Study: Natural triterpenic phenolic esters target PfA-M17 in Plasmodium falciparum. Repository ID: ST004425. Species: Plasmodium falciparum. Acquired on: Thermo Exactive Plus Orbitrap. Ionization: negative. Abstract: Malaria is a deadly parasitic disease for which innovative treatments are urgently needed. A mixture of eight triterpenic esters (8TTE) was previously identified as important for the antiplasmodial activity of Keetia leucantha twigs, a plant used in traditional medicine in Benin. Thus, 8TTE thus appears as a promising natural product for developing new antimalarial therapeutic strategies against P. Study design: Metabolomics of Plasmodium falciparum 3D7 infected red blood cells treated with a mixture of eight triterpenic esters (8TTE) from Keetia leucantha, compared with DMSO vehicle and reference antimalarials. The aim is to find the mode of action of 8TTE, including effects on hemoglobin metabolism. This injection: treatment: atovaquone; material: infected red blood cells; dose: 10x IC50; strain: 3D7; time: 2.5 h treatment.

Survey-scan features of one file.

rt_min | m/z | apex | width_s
17.89 | 353.280 | 2.2e6 | 13
17.89 | 284.187 | 1.5e6 | 5
17.89 | 547.432 | 7.8e5 | 5
17.89 | 571.359 | 6.3e5 | 5
17.89 | 600.494 | 4.7e5 | 5
17.90 | 533.416 | 1.4e6 | 5
17.90 | 362.271 | 5.5e5 | 6
17.90 | 581.452 | 5.0e5 | 7
17.90 | 459.379 | 4.5e5 | 8
17.91 | 597.411 | 1.0e6 | 4
17.91 | 360.238 | 8.5e5 | 7
17.91 | 601.515 | 8.5e5 | 4
17.91 | 406.278 | 7.7e5 | 6
17.91 | 545.416 | 4.7e5 | 6
17.92 | 529.421 | 1.5e6 | 13
17.92 | 599.463 | 1.2e6 | 4
17.92 | 411.322 | 5.6e5 | 7
17.93 | 509.431 | 6.5e5 | 6
17.94 | 517.421 | 3.9e6 | 6
17.94 | 557.416 | 2.3e6 | 6
17.94 | 585.520 | 1.9e6 | 4
17.94 | 384.238 | 1.1e6 | 4
17.94 | 543.400 | 1.0e6 | 7
17.94 | 301.212 | 9.7e5 | 15
17.94 | 496.400 | 4.5e5 | 6
17.95 | 541.348 | 2.1e6 | 6
17.95 | 255.123 | 1.9e6 | 5
17.95 | 514.410 | 1.9e6 | 5
17.95 | 289.164 | 1.1e6 | 10
17.95 | 526.458 | 8.7e5 | 6
17.95 | 344.207 | 7.5e5 | 8
17.95 | 568.504 | 7.0e5 | 6
17.95 | 460.363 | 6.3e5 | 8
17.95 | 483.306 | 5.8e5 | 7
17.95 | 499.447 | 5.0e5 | 10
17.96 | 515.296 | 1.0e6 | 7
17.96 | 584.499 | 7.9e5 | 11
17.96 | 389.287 | 7.8e5 | 7
17.96 | 591.507 | 7.5e5 | 5
17.96 | 320.235 | 6.5e5 | 6
17.96 | 499.411 | 6.2e5 | 11
17.96 | 458.348 | 6.1e5 | 7
17.96 | 254.176 | 5.1e5 | 17
17.96 | 545.452 | 4.8e5 | 6
17.96 | 326.233 | 4.7e5 | 8
17.97 | 511.410 | 2.4e6 | 7
17.97 | 390.283 | 1.6e6 | 8
17.97 | 285.258 | 1.2e6 | 6
17.97 | 555.436 | 7.8e5 | 6
17.97 | 583.468 | 6.8e5 | 7
17.97 | 530.424 | 4.9e5 | 13
17.98 | 443.384 | 2.8e6 | 7
17.98 | 514.457 | 2.0e6 | 6
17.98 | 531.436 | 1.6e6 | 9
17.98 | 344.280 | 9.5e5 | 9
17.98 | 492.416 | 8.0e5 | 6
17.99 | 527.405 | 3.7e6 | 6
17.99 | 485.286 | 3.5e6 | 5
17.99 | 497.431 | 3.2e6 | 10
17.99 | 282.171 | 1.2e6 | 7
17.99 | 653.557 | 1.2e6 | 5
17.99 | 366.261 | 1.1e6 | 10
17.99 | 528.437 | 6.6e5 | 7
17.99 | 487.301 | 5.9e5 | 7
17.99 | 252.196 | 5.0e5 | 6
17.99 | 302.160 | 4.5e5 | 8
18.00 | 428.312 | 4.6e6 | 7
18.00 | 542.452 | 2.6e6 | 6
18.00 | 289.212 | 2.5e6 | 6
18.00 | 543.437 | 1.8e6 | 6
18.00 | 500.333 | 8.1e5 | 5
18.00 | 501.317 | 7.5e5 | 5
18.00 | 284.224 | 6.9e5 | 4
18.00 | 284.292 | 6.7e5 | 4
18.00 | 489.317 | 5.9e5 | 8
18.00 | 353.048 | 5.7e5 | 4
18.00 | 499.338 | 4.6e5 | 5
18.00 | 317.207 | 4.0e6 | 6
18.00 | 527.442 | 3.8e6 | 4
18.00 | 257.186 | 1.9e6 | 7
18.00 | 278.153 | 5.3e5 | 6
18.00 | 284.280 | 5.1e5 | 7
18.01 | 286.201 | 2.1e6 | 8
18.01 | 511.338 | 1.5e6 | 4
18.01 | 485.358 | 1.4e6 | 4
18.01 | 318.191 | 9.4e5 | 7
18.02 | 466.291 | 3.6e6 | 5
18.02 | 553.457 | 2.6e6 | 6
18.02 | 401.337 | 1.4e6 | 11
18.02 | 466.327 | 1.4e6 | 4
18.02 | 508.411 | 1.3e6 | 7
18.03 | 268.191 | 4.4e6 | 6
18.03 | 328.212 | 2.8e6 | 6
18.03 | 511.374 | 7.7e5 | 4
18.03 | 472.310 | 7.6e5 | 5
18.03 | 345.239 | 4.7e5 | 8
18.04 | 471.343 | 3.5e6 | 4
18.04 | 447.297 | 7.6e5 | 4
18.05 | 312.181 | 4.1e6 | 6
18.05 | 356.243 | 1.4e6 | 6
18.05 | 524.405 | 4.8e5 | 7
18.06 | 316.212 | 3.8e6 | 6
18.06 | 565.457 | 2.6e6 | 4
18.06 | 399.358 | 1.6e6 | 6
18.06 | 457.327 | 1.1e6 | 12
18.06 | 264.137 | 1.1e6 | 5
18.06 | 452.312 | 6.7e5 | 4
18.06 | 453.442 | 5.5e5 | 6
18.06 | 388.270 | 4.6e5 | 5
18.06 | 523.374 | 4.4e5 | 5
18.07 | 275.186 | 4.7e5 | 6
18.08 | 582.411 | 4.7e5 | 4
18.09 | 301.176 | 5.8e5 | 5
18.10 | 495.343 | 2.3e6 | 13
18.11 | 507.343 | 4.5e6 | 4
18.11 | 439.317 | 1.9e6 | 4
18.11 | 539.333 | 7.5e5 | 9
18.11 | 331.172 | 6.9e5 | 9
18.11 | 522.353 | 6.0e5 | 11
18.11 | 453.276 | 5.6e5 | 5
18.11 | 585.411 | 5.2e5 | 4
18.12 | 525.353 | 2.7e6 | 7
18.12 | 469.291 | 2.0e6 | 7
18.12 | 308.147 | 1.4e6 | 7
18.12 | 284.150 | 7.8e5 | 5
18.12 | 459.307 | 7.7e5 | 10
18.12 | 483.307 | 7.3e5 | 16
18.12 | 465.295 | 7.0e5 | 4
18.12 | 400.233 | 5.8e5 | 15
18.13 | 480.343 | 8.9e5 | 5
18.13 | 472.290 | 5.3e5 | 5
18.14 | 434.302 | 2.4e6 | 6
18.14 | 253.192 | 1.4e6 | 7
18.14 | 475.278 | 3.5e6 | 6
18.14 | 473.322 | 2.7e6 | 15
18.14 | 540.364 | 1.8e6 | 8
18.14 | 310.165 | 1.1e6 | 6
18.14 | 424.090 | 1.0e6 | 9
18.14 | 262.121 | 8.0e5 | 8
18.14 | 556.359 | 5.5e5 | 9
18.15 | 467.311 | 4.1e6 | 6
18.15 | 300.181 | 2.2e6 | 8
18.15 | 261.170 | 7.9e5 | 8
18.15 | 284.265 | 6.2e5 | 6
18.15 | 413.351 | 5.3e5 | 6
18.16 | 511.411 | 4.2e6 | 8
18.16 | 523.338 | 2.1e6 | 10
18.16 | 499.302 | 1.9e6 | 9
18.16 | 287.197 | 1.6e6 | 7
18.16 | 513.354 | 7.7e5 | 26
18.16 | 454.326 | 6.9e5 | 8
18.17 | 443.312 | 1.4e6 | 6
18.17 | 284.267 | 1.0e6 | 7
18.17 | 538.349 | 4.9e5 | 6
18.18 | 471.307 | 2.9e6 | 6
18.18 | 569.525 | 2.7e6 | 5
18.18 | 484.338 | 1.7e6 | 7
18.18 | 526.385 | 9.0e5 | 16
18.18 | 256.228 | 8.1e5 | 6
18.18 | 441.296 | 5.1e5 | 25
18.19 | 529.348 | 3.6e6 | 6
18.19 | 332.169 | 1.4e6 | 9
18.19 | 470.323 | 1.4e6 | 10
18.19 | 284.252 | 1.1e6 | 6
18.20 | 514.430 | 1.6e6 | 6
18.20 | 542.453 | 5.0e5 | 4
18.20 | 346.186 | 4.8e5 | 6
18.21 | 317.207 | 3.4e6 | 6
18.21 | 282.244 | 1.4e6 | 5
18.21 | 274.166 | 1.4e6 | 10
18.21 | 527.369 | 1.2e6 | 8
18.21 | 362.218 | 7.7e5 | 6
18.21 | 438.285 | 5.3e5 | 7
18.21 | 345.275 | 5.1e5 | 29
18.22 | 303.192 | 1.1e6 | 6
18.22 | 509.431 | 6.0e5 | 4
18.22 | 331.223 | 5.3e5 | 24
18.23 | 555.328 | 8.6e5 | 3
18.24 | 255.171 | 1.8e6 | 7
18.24 | 527.442 | 1.0e6 | 7
18.24 | 512.369 | 5.2e5 | 11
18.24 | 409.270 | 4.6e5 | 6
18.26 | 593.380 | 1.0e6 | 4
18.26 | 538.385 | 5.2e5 | 10
18.27 | 441.333 | 3.2e6 | 6
18.27 | 499.447 | 1.1e6 | 6
18.28 | 326.214 | 6.3e5 | 4
18.28 | 529.421 | 5.7e5 | 10
18.28 | 507.379 | 5.0e5 | 4
18.29 | 304.176 | 4.1e6 | 6
18.29 | 467.312 | 3.4e6 | 5
18.29 | 455.348 | 2.3e6 | 4
18.29 | 483.343 | 2.1e6 | 4
18.29 | 497.359 | 1.1e6 | 11
18.29 | 493.364 | 8.2e5 | 6
18.29 | 453.442 | 7.5e5 | 8
18.29 | 479.385 | 7.4e5 | 4
18.29 | 525.426 | 6.6e5 | 5
18.29 | 537.354 | 6.1e5 | 16
18.29 | 481.328 | 1.5e6 | 4
